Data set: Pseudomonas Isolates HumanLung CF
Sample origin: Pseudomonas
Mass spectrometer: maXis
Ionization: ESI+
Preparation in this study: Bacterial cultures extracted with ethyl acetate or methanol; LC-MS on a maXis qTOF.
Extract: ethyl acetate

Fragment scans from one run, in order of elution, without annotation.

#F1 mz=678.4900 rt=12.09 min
{112.9396, 38%}
{135.0128, 41%}
{158.9672, 36%}
{163.7973, 36%}
{193.2103, 40%}
{226.9519, 53%}
{228.9536, 39%}
{257.2845, 37%}
{266.9706, 36%}
{267.1689, 50%}
{268.9657, 36%}
{274.9586, 35%}
{283.2651, 51%}
{287.1461, 38%}
{289.1151, 36%}
{297.2743, 36%}
{321.1556, 37%}
{336.9301, 35%}
{404.9159, 51%}
{406.9464, 57%}
{469.2238, 44%}
{473.1101, 36%}
{476.9572, 34%}
{478.9669, 36%}
{496.2903, 53%}
{526.2723, 50%}
{541.4422, 36%}
{554.1556, 40%}
{560.9772, 43%}
{613.3295, 48%}
{616.4848, 37%}
{637.4030, 35%}
{641.9471, 36%}
{675.3540, 34%}
{675.5256, 36%}
{678.4866, 100%}

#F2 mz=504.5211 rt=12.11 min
{129.0495, 8%}
{135.0000, 12%}
{157.0537, 9%}
{195.0591, 7%}
{200.1043, 10%}
{232.9718, 9%}
{262.1998, 7%}
{265.9569, 7%}
{289.2161, 8%}
{299.1705, 8%}
{319.1295, 8%}
{322.1829, 9%}
{333.1094, 9%}
{369.2229, 10%}
{372.1688, 8%}
{381.2903, 7%}
{382.1999, 7%}
{411.2638, 9%}
{412.0430, 9%}
{419.2104, 7%}
{433.7555, 8%}
{436.8024, 7%}
{437.2351, 15%}
{439.2467, 7%}
{458.2801, 7%}
{459.2137, 17%}
{463.3242, 7%}
{474.2792, 9%}
{482.7620, 11%}
{501.2736, 7%}
{501.3299, 8%}
{501.3979, 12%}
{501.8366, 10%}
{502.3122, 12%}
{502.4068, 8%}
{504.5140, 100%}

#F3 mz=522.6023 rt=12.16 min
{123.0988, 23%}
{129.9896, 22%}
{133.0885, 25%}
{158.9575, 23%}
{227.1992, 25%}
{243.1115, 19%}
{260.1688, 51%}
{261.1675, 22%}
{270.2744, 23%}
{277.2303, 20%}
{281.7240, 25%}
{298.3083, 20%}
{298.3461, 22%}
{320.8603, 34%}
{323.1561, 20%}
{367.1282, 20%}
{384.9640, 27%}
{407.7261, 20%}
{409.1858, 25%}
{413.2447, 22%}
{415.2452, 24%}
{423.1685, 24%}
{437.7982, 26%}
{453.2270, 25%}
{455.3104, 26%}
{463.4157, 24%}
{470.4279, 19%}
{476.9537, 19%}
{501.2234, 23%}
{518.5197, 24%}
{520.3282, 23%}
{520.3745, 21%}
{520.7648, 20%}
{522.5970, 100%}

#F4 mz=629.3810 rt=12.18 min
{80.9383, 25%}
{110.8644, 34%}
{135.0049, 60%}
{175.1301, 30%}
{183.0618, 28%}
{226.9506, 22%}
{255.9459, 30%}
{265.9865, 31%}
{271.0793, 23%}
{272.9235, 29%}
{315.2287, 24%}
{324.1794, 30%}
{362.9276, 26%}
{411.0185, 24%}
{416.3400, 25%}
{426.9747, 35%}
{441.2806, 33%}
{459.8796, 24%}
{525.3007, 26%}
{559.2258, 48%}
{559.4987, 25%}
{560.3979, 23%}
{560.8879, 27%}
{561.3908, 20%}
{592.8453, 32%}
{596.3579, 24%}
{605.2925, 28%}
{626.3885, 30%}
{626.4448, 27%}
{627.3630, 100%}

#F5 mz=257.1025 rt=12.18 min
{74.0786, 7%}
{91.0866, 7%}
{155.8072, 5%}
{159.0927, 6%}
{167.0627, 8%}
{172.1126, 7%}
{175.0586, 13%}
{188.0732, 5%}
{196.1084, 6%}
{197.0988, 6%}
{203.1871, 8%}
{225.1432, 6%}
{255.1253, 8%}
{255.1507, 6%}
{257.0986, 100%}

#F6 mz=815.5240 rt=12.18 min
{90.9784, 45%}
{105.8730, 44%}
{127.1065, 47%}
{135.0032, 47%}
{158.9663, 48%}
{200.9499, 42%}
{216.9875, 42%}
{226.9507, 60%}
{237.2126, 46%}
{239.0826, 41%}
{247.2421, 48%}
{249.1448, 52%}
{259.1133, 43%}
{265.2545, 41%}
{266.0352, 87%}
{270.9745, 42%}
{288.1112, 44%}
{305.8847, 42%}
{375.2272, 45%}
{402.9347, 50%}
{430.9348, 53%}
{453.3746, 46%}
{536.3206, 49%}
{546.9709, 44%}
{563.2889, 51%}
{575.5153, 100%}
{575.5667, 44%}
{612.9135, 42%}
{627.9047, 42%}
{679.0157, 43%}
{682.9150, 41%}
{745.4150, 46%}
{749.5261, 53%}
{779.2517, 45%}
{812.4622, 42%}
{812.5447, 68%}

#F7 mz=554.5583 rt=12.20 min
{90.9765, 14%}
{132.9758, 12%}
{147.0791, 13%}
{158.9622, 12%}
{207.8620, 12%}
{261.1541, 12%}
{270.2796, 64%}
{271.1480, 12%}
{271.2771, 24%}
{282.2781, 15%}
{283.2731, 12%}
{284.2637, 41%}
{298.3160, 12%}
{299.3179, 18%}
{300.3181, 20%}
{311.2948, 100%}
{312.2975, 46%}
{316.3176, 15%}
{333.9492, 12%}
{350.0237, 13%}
{352.8947, 16%}
{354.7596, 12%}
{362.9165, 16%}
{387.7321, 13%}
{420.8752, 12%}
{425.2126, 14%}
{467.7552, 15%}
{483.2130, 13%}
{485.2905, 19%}
{486.2795, 12%}
{490.3685, 12%}
{492.3399, 12%}
{551.3504, 73%}
{551.6298, 17%}
{552.3522, 72%}
{552.5175, 12%}

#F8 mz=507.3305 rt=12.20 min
{129.9894, 6%}
{155.1348, 5%}
{184.1077, 5%}
{226.9485, 5%}
{243.1172, 6%}
{299.9803, 6%}
{300.9767, 6%}
{304.9679, 11%}
{306.1317, 6%}
{321.8045, 5%}
{332.1809, 7%}
{351.2531, 7%}
{355.1720, 5%}
{369.1967, 5%}
{371.1605, 6%}
{407.2594, 5%}
{423.1589, 6%}
{433.2466, 6%}
{437.2454, 11%}
{441.2470, 7%}
{441.3066, 7%}
{459.2166, 5%}
{459.2695, 7%}
{459.3463, 6%}
{466.4824, 6%}
{470.2846, 5%}
{503.1129, 6%}
{504.2784, 6%}
{504.5097, 100%}
{504.5953, 6%}
{505.2791, 6%}
{505.3109, 17%}
{505.4005, 5%}
{505.5146, 53%}
{505.5796, 6%}
{507.3259, 66%}

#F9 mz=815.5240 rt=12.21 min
{83.0842, 46%}
{189.1634, 47%}
{197.9712, 44%}
{218.9261, 59%}
{219.2088, 53%}
{226.9510, 100%}
{230.9298, 44%}
{234.8924, 43%}
{236.0281, 45%}
{246.1888, 43%}
{271.1546, 44%}
{286.1934, 49%}
{295.1956, 43%}
{307.1770, 47%}
{338.9564, 46%}
{416.2586, 47%}
{441.2847, 44%}
{447.9174, 61%}
{461.3527, 50%}
{463.4277, 43%}
{473.9593, 47%}
{474.2366, 46%}
{475.9583, 47%}
{498.8999, 43%}
{542.9239, 47%}
{542.9761, 55%}
{568.1441, 42%}
{575.4973, 45%}
{576.5165, 43%}
{577.4990, 44%}
{676.8915, 42%}
{679.4770, 48%}
{682.4677, 45%}
{690.3755, 43%}
{745.7828, 53%}
{812.7571, 54%}

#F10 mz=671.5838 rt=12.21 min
{108.0790, 7%}
{117.0876, 6%}
{129.9848, 14%}
{162.9403, 6%}
{226.9521, 16%}
{257.0898, 6%}
{265.9518, 6%}
{288.3172, 9%}
{359.2408, 6%}
{401.9359, 15%}
{404.9139, 6%}
{422.1288, 6%}
{430.9129, 6%}
{447.2229, 6%}
{458.4299, 7%}
{465.3786, 6%}
{469.9231, 11%}
{499.9093, 8%}
{537.9020, 6%}
{615.1517, 6%}
{615.9612, 6%}
{629.3727, 100%}
{630.3727, 31%}
{630.6396, 8%}
{631.3713, 31%}
{632.3863, 9%}
{653.4567, 7%}
{654.1333, 6%}
{662.5004, 8%}
{667.4079, 8%}
{668.1354, 9%}
{668.4543, 9%}
{669.3985, 10%}
{669.4872, 10%}
{669.6035, 7%}
{669.6764, 6%}

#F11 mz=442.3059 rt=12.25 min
{122.9377, 62%}
{129.9874, 74%}
{134.0197, 100%}
{147.1180, 69%}
{153.0900, 67%}
{183.1348, 78%}
{209.9387, 74%}
{215.0520, 64%}
{217.0172, 66%}
{230.9333, 76%}
{231.0966, 64%}
{239.9236, 69%}
{265.9708, 86%}
{269.2484, 76%}
{271.1519, 81%}
{273.0916, 64%}
{275.1118, 76%}
{296.0926, 79%}
{300.1635, 90%}
{304.9742, 78%}
{307.1148, 64%}
{309.9842, 67%}
{312.3005, 72%}
{329.2074, 98%}
{359.4150, 79%}
{377.0531, 66%}
{380.6508, 83%}
{401.1998, 60%}
{439.2054, 72%}
{439.2639, 67%}
{440.3352, 62%}

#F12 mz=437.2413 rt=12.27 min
{192.0257, 62%}
{241.2780, 68%}
{243.9401, 51%}
{260.9935, 62%}
{271.2005, 61%}
{275.1038, 55%}
{281.2529, 81%}
{298.9882, 48%}
{300.9771, 54%}
{301.1704, 59%}
{350.1094, 55%}
{386.8395, 87%}
{397.2198, 58%}
{406.9665, 62%}
{421.4384, 59%}
{434.2080, 100%}
{435.1870, 59%}

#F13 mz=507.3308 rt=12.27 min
{99.0030, 7%}
{127.0324, 5%}
{177.0972, 7%}
{181.8605, 6%}
{188.0814, 6%}
{225.1253, 6%}
{226.2551, 5%}
{238.9472, 6%}
{298.2392, 6%}
{300.9876, 5%}
{304.9957, 7%}
{309.9836, 7%}
{328.2112, 7%}
{350.1839, 6%}
{376.9482, 6%}
{384.6590, 8%}
{403.3781, 5%}
{423.1465, 6%}
{437.2305, 11%}
{438.2357, 9%}
{441.3000, 5%}
{447.3366, 5%}
{459.2825, 5%}
{469.3360, 9%}
{504.1892, 5%}
{504.2786, 6%}
{504.3322, 5%}
{504.4439, 6%}
{504.5113, 68%}
{504.5869, 6%}
{504.7210, 5%}
{505.2083, 5%}
{505.3295, 12%}
{505.5177, 34%}
{507.3277, 100%}

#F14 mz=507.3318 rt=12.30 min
{59.9581, 7%}
{108.0852, 10%}
{133.0859, 10%}
{135.0024, 7%}
{150.9994, 10%}
{162.9987, 8%}
{191.1058, 7%}
{215.0862, 8%}
{244.1482, 9%}
{246.1107, 7%}
{256.1590, 7%}
{283.2650, 8%}
{289.0338, 8%}
{300.9838, 7%}
{304.9874, 6%}
{331.1734, 7%}
{333.2187, 8%}
{334.2146, 8%}
{371.9044, 7%}
{415.0700, 9%}
{425.1878, 7%}
{437.2342, 22%}
{438.2422, 13%}
{439.2681, 10%}
{442.9957, 6%}
{459.2307, 7%}
{461.2158, 8%}
{469.3246, 7%}
{487.0958, 7%}
{504.2827, 10%}
{504.4297, 6%}
{504.5114, 100%}
{505.0381, 8%}
{505.5126, 48%}
{507.3259, 77%}

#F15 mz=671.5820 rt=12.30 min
{129.9848, 4%}
{135.0024, 4%}
{158.9621, 4%}
{217.1076, 6%}
{226.9483, 9%}
{257.0993, 4%}
{265.9637, 9%}
{270.9841, 5%}
{282.2446, 4%}
{284.2605, 5%}
{386.9684, 4%}
{401.9424, 10%}
{460.2079, 4%}
{469.9219, 5%}
{472.8985, 5%}
{503.7110, 5%}
{525.0906, 4%}
{536.8964, 4%}
{574.2878, 7%}
{605.4291, 4%}
{611.7610, 4%}
{614.0860, 4%}
{629.3702, 100%}
{629.5756, 4%}
{630.3727, 33%}
{630.4413, 5%}
{631.3780, 10%}
{647.3817, 4%}
{648.4613, 4%}
{648.7856, 6%}
{667.3480, 5%}
{668.1095, 5%}
{668.4003, 4%}
{668.5589, 5%}
{669.3888, 7%}
{669.4964, 5%}

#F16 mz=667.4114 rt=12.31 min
{46.9360, 8%}
{129.9848, 14%}
{131.8264, 6%}
{197.9684, 8%}
{216.9229, 7%}
{226.9477, 16%}
{246.1360, 8%}
{255.9839, 8%}
{284.2605, 7%}
{305.1576, 7%}
{325.2368, 7%}
{362.9217, 21%}
{363.4084, 8%}
{365.8133, 7%}
{367.2952, 7%}
{378.9825, 8%}
{393.9272, 7%}
{430.9184, 7%}
{439.2055, 8%}
{481.8668, 7%}
{488.3481, 8%}
{523.2913, 8%}
{523.4492, 9%}
{574.8935, 10%}
{586.2602, 7%}
{592.8663, 8%}
{603.6338, 7%}
{623.4202, 8%}
{629.3685, 100%}
{630.3668, 46%}
{648.1067, 8%}
{648.7806, 7%}
{663.4282, 7%}
{663.4992, 8%}
{665.4687, 8%}
{665.5718, 8%}

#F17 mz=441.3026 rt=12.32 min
{129.9887, 41%}
{130.1598, 35%}
{175.1435, 25%}
{177.1187, 70%}
{202.0092, 27%}
{209.0804, 29%}
{226.9473, 33%}
{232.9877, 36%}
{236.9937, 32%}
{243.1269, 30%}
{245.0636, 27%}
{265.9707, 32%}
{275.1055, 40%}
{288.1960, 31%}
{296.9867, 28%}
{297.6901, 29%}
{304.9732, 55%}
{309.8335, 35%}
{313.1448, 27%}
{315.1444, 27%}
{316.0740, 29%}
{320.7569, 37%}
{331.7682, 25%}
{359.1999, 28%}
{373.1148, 32%}
{396.1148, 32%}
{396.2217, 28%}
{399.8976, 34%}
{400.2438, 28%}
{438.2395, 55%}
{438.5103, 40%}
{439.2339, 100%}
{439.2745, 76%}
{439.3291, 27%}

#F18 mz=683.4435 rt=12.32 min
{129.9919, 59%}
{135.0050, 32%}
{199.0929, 31%}
{217.2517, 50%}
{226.9509, 50%}
{243.1052, 34%}
{272.9830, 40%}
{288.1488, 33%}
{308.0045, 38%}
{351.1568, 31%}
{355.0673, 25%}
{362.9428, 37%}
{383.2715, 31%}
{437.2363, 60%}
{450.9129, 34%}
{454.1974, 31%}
{472.9520, 30%}
{516.3387, 34%}
{549.5292, 31%}
{551.3217, 31%}
{552.3389, 30%}
{580.8878, 30%}
{583.8936, 34%}
{599.2678, 33%}
{611.9542, 39%}
{613.3521, 100%}
{638.6202, 30%}
{664.7362, 30%}
{680.4520, 25%}
{680.5677, 31%}
{680.6237, 39%}
{681.4268, 84%}
{681.5626, 30%}

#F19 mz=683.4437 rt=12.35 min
{135.0028, 5%}
{162.0706, 6%}
{165.0094, 6%}
{183.1052, 6%}
{226.9541, 11%}
{267.0037, 6%}
{287.1467, 5%}
{299.0408, 7%}
{305.1723, 5%}
{359.0228, 5%}
{376.2036, 6%}
{391.9167, 5%}
{424.4794, 5%}
{430.9107, 5%}
{431.0842, 5%}
{451.5302, 4%}
{463.2574, 5%}
{465.3023, 5%}
{474.9441, 5%}
{475.9593, 4%}
{478.1626, 6%}
{494.2013, 6%}
{509.0536, 5%}
{529.0156, 5%}
{607.2385, 5%}
{613.3376, 6%}
{619.4042, 4%}
{619.4966, 5%}
{628.8484, 5%}
{649.4107, 4%}
{672.0821, 5%}
{680.6147, 4%}
{680.9210, 5%}
{681.4366, 8%}
{681.9130, 6%}
{683.4344, 100%}

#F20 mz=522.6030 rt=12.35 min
{102.9598, 34%}
{122.0976, 52%}
{126.0680, 34%}
{226.9474, 100%}
{247.2144, 32%}
{258.8640, 36%}
{271.9026, 36%}
{288.2063, 35%}
{353.9289, 42%}
{355.2065, 38%}
{362.2837, 31%}
{389.2664, 31%}
{438.2356, 39%}
{456.1928, 38%}
{457.2558, 32%}
{477.3798, 34%}
{484.4264, 32%}
{486.0305, 34%}
{489.4315, 34%}
{504.3197, 41%}
{513.1199, 38%}
{514.9333, 38%}
{519.8029, 37%}
{520.2384, 45%}

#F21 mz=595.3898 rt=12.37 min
{156.0783, 89%}
{158.9650, 34%}
{174.9356, 32%}
{199.1604, 35%}
{226.9482, 69%}
{253.0613, 36%}
{273.1507, 39%}
{308.9551, 31%}
{310.3112, 74%}
{311.2957, 40%}
{314.2162, 32%}
{323.0774, 33%}
{323.9398, 40%}
{332.1597, 43%}
{337.1279, 37%}
{355.2514, 33%}
{362.9406, 49%}
{368.2117, 34%}
{380.6740, 31%}
{456.8218, 37%}
{460.1022, 35%}
{463.1416, 44%}
{496.2513, 34%}
{522.1870, 37%}
{525.2845, 100%}
{526.3112, 38%}
{526.3737, 33%}
{529.3671, 33%}
{548.2734, 37%}
{555.4453, 50%}
{556.4791, 43%}
{556.8624, 31%}
{558.3235, 39%}
{591.3937, 33%}
{592.6427, 42%}
{593.5197, 43%}

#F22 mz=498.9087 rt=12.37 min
{49.9351, 5%}
{89.9679, 5%}
{100.0034, 7%}
{112.0767, 7%}
{129.9987, 5%}
{158.9630, 19%}
{165.0912, 8%}
{195.1208, 6%}
{211.8573, 7%}
{223.7604, 7%}
{226.8814, 6%}
{226.9518, 100%}
{227.9539, 8%}
{231.0814, 5%}
{246.0676, 5%}
{259.2290, 6%}
{265.9545, 6%}
{294.9391, 5%}
{305.0957, 6%}
{311.1447, 6%}
{320.8568, 6%}
{354.9702, 7%}
{362.9262, 26%}
{369.2203, 6%}
{429.1653, 6%}
{430.9313, 5%}
{431.1833, 6%}
{454.3031, 7%}
{455.3148, 6%}
{458.9414, 6%}
{485.3463, 7%}
{496.2069, 5%}
{497.2515, 15%}
{497.3104, 20%}

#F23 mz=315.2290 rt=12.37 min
{60.9452, 40%}
{143.0344, 45%}
{175.0672, 54%}
{186.0597, 48%}
{189.0778, 66%}
{199.1351, 52%}
{200.0688, 45%}
{211.9760, 58%}
{212.1962, 49%}
{216.0919, 48%}
{223.2131, 46%}
{242.1879, 45%}
{256.1628, 67%}
{272.0831, 47%}
{275.1554, 49%}
{276.0588, 44%}
{287.9665, 49%}
{292.9239, 47%}
{298.1503, 42%}
{313.2046, 100%}

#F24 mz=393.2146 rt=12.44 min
{122.0875, 46%}
{129.9873, 50%}
{138.0551, 61%}
{149.0986, 49%}
{150.0817, 48%}
{207.9684, 55%}
{215.1014, 45%}
{226.9499, 54%}
{241.8441, 54%}
{256.9556, 63%}
{259.7769, 60%}
{286.1560, 62%}
{304.0920, 49%}
{309.7423, 48%}
{348.3585, 48%}
{369.9354, 48%}
{378.2940, 76%}
{390.1891, 50%}
{390.3306, 46%}
{391.1914, 100%}

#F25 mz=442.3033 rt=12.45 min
{127.1380, 57%}
{162.9430, 68%}
{221.1222, 57%}
{244.9607, 72%}
{265.9608, 73%}
{270.7128, 67%}
{273.0487, 59%}
{276.1380, 56%}
{299.1576, 53%}
{301.1673, 63%}
{353.2141, 51%}
{359.3053, 67%}
{374.2570, 53%}
{399.1537, 60%}
{399.2365, 43%}
{399.3088, 65%}
{410.9422, 68%}
{439.2224, 56%}
{439.3397, 55%}
{440.2952, 77%}
{440.3495, 48%}
{442.3030, 100%}

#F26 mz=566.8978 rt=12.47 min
{67.0575, 10%}
{90.9740, 11%}
{158.9646, 28%}
{199.7646, 9%}
{226.9512, 85%}
{227.0283, 6%}
{228.9571, 11%}
{267.1402, 7%}
{276.0490, 9%}
{294.9350, 12%}
{316.0847, 7%}
{329.8792, 7%}
{330.1829, 7%}
{339.2466, 8%}
{362.7496, 7%}
{362.9272, 100%}
{363.1970, 7%}
{399.9773, 9%}
{400.3833, 7%}
{403.9944, 8%}
{430.9140, 30%}
{431.9120, 15%}
{492.5132, 9%}
{496.2248, 7%}
{497.3823, 7%}
{498.9038, 13%}
{548.1218, 7%}
{557.4543, 6%}
{562.4025, 9%}
{564.4097, 10%}
{564.6072, 12%}
{564.7926, 9%}
{564.8635, 7%}
{565.1609, 7%}
{565.2182, 7%}
{565.3041, 12%}

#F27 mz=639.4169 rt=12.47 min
{107.0928, 26%}
{107.9655, 25%}
{147.0794, 33%}
{156.0112, 28%}
{215.0887, 34%}
{226.9584, 26%}
{227.8115, 31%}
{283.2590, 72%}
{310.3136, 26%}
{327.3372, 28%}
{336.2701, 29%}
{338.2285, 26%}
{349.2208, 28%}
{362.9378, 29%}
{363.1211, 28%}
{363.9481, 25%}
{371.1679, 27%}
{411.1644, 28%}
{419.9332, 29%}
{431.9150, 31%}
{437.1491, 29%}
{437.8941, 25%}
{443.3067, 28%}
{468.3158, 31%}
{509.9429, 26%}
{526.9857, 31%}
{554.3019, 34%}
{568.8807, 26%}
{569.3109, 100%}
{592.6380, 31%}
{593.5943, 26%}
{603.3762, 33%}
{604.4078, 26%}
{607.3954, 27%}
{626.0425, 30%}
{637.5480, 27%}

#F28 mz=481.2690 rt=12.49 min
{119.1598, 48%}
{158.9678, 71%}
{167.0373, 72%}
{197.0740, 54%}
{197.9772, 47%}
{206.7567, 65%}
{221.2141, 47%}
{225.1436, 68%}
{228.2381, 48%}
{275.1043, 47%}
{289.0920, 52%}
{303.1112, 47%}
{307.2230, 58%}
{343.2197, 48%}
{345.8862, 47%}
{359.1472, 46%}
{375.2009, 53%}
{388.8700, 72%}
{411.7456, 73%}
{415.0578, 49%}
{440.3123, 48%}
{441.3012, 62%}
{442.2977, 96%}
{477.3059, 48%}
{478.2877, 49%}
{479.2476, 100%}

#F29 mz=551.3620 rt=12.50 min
{134.0889, 11%}
{134.1211, 10%}
{176.1192, 8%}
{226.9474, 8%}
{227.2023, 7%}
{238.8769, 8%}
{265.9657, 10%}
{270.2805, 21%}
{275.2726, 8%}
{283.2690, 7%}
{288.2806, 7%}
{298.3129, 10%}
{306.2716, 8%}
{311.2929, 20%}
{312.3037, 11%}
{349.0052, 8%}
{414.9413, 7%}
{417.2344, 10%}
{425.2258, 7%}
{456.2778, 8%}
{467.2185, 7%}
{467.9585, 7%}
{474.0037, 7%}
{481.2644, 13%}
{482.2635, 8%}
{483.1922, 7%}
{483.3716, 7%}
{504.2661, 9%}
{504.4627, 9%}
{519.3221, 8%}
{547.3256, 7%}
{548.2734, 14%}
{549.2478, 7%}
{549.3322, 8%}
{549.4836, 8%}
{551.3539, 100%}

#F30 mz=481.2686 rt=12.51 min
{162.0654, 42%}
{187.0869, 35%}
{216.9174, 32%}
{232.9815, 43%}
{265.9609, 100%}
{284.1736, 39%}
{288.7028, 51%}
{299.1885, 38%}
{303.1316, 32%}
{334.9174, 34%}
{362.9312, 38%}
{370.9884, 37%}
{428.7199, 37%}
{438.4726, 48%}
{439.4744, 34%}
{441.3036, 65%}
{441.3478, 39%}
{442.3014, 35%}
{443.3104, 43%}
{478.7975, 35%}
{479.2425, 79%}
{479.4377, 48%}
